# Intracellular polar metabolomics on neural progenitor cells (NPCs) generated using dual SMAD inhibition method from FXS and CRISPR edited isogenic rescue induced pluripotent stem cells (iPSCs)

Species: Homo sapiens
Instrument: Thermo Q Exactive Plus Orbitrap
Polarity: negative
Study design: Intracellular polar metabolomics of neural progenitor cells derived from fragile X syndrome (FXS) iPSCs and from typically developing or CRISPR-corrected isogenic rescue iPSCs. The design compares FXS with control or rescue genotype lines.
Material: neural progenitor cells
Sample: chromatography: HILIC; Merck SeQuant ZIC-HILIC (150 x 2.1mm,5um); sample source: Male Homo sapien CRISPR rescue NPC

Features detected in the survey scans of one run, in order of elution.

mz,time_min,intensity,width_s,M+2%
191.056,7.71,8.2e4,9,-
151.061,7.71,7.8e4,6,-
432.832,7.71,7.2e4,13,-
209.056,7.71,7.2e4,9,-
243.044,7.71,6.3e4,24,-
368.883,7.71,6.3e4,19,-
234.921,7.73,6.3e5,23,-
134.882,7.73,5.1e5,23,-
314.905,7.73,4.9e5,24,-
268.901,7.73,4.7e5,20,-
146.045,7.73,4.6e5,19,-
171.077,7.73,3.8e5,30,-
289.909,7.73,3.4e5,22,-
329.923,7.73,3.2e5,22,-
248.054,7.73,2.9e5,20,-
259.921,7.73,2.3e5,23,-
275.935,7.73,2.0e5,23,-
510.876,7.73,2.0e5,20,-
270.898,7.73,1.8e5,21,-
312.899,7.73,1.5e5,17,-
260.918,7.73,1.5e5,22,-
152.034,7.73,1.4e5,34,-
277.931,7.73,1.4e5,23,-
378.098,7.73,1.4e5,4,-
110.925,7.73,1.4e5,27,-
88.003,7.73,1.2e5,34,-
86.939,7.73,1.2e5,24,-
396.865,7.73,1.2e5,22,-
144.029,7.73,1.2e5,41,-
156.029,7.73,1.2e5,26,-
337.898,7.73,1.1e5,26,-
167.045,7.73,1.1e5,23,-
278.929,7.73,1.1e5,23,-
306.076,7.73,9.3e4,5,-
152.883,7.73,9.1e4,9,-
262.784,7.73,8.5e4,4,-
485.880,7.73,7.9e4,19,-
224.040,7.73,6.6e4,3,-
319.006,7.74,6.0e5,7,42
283.030,7.74,5.1e5,7,3
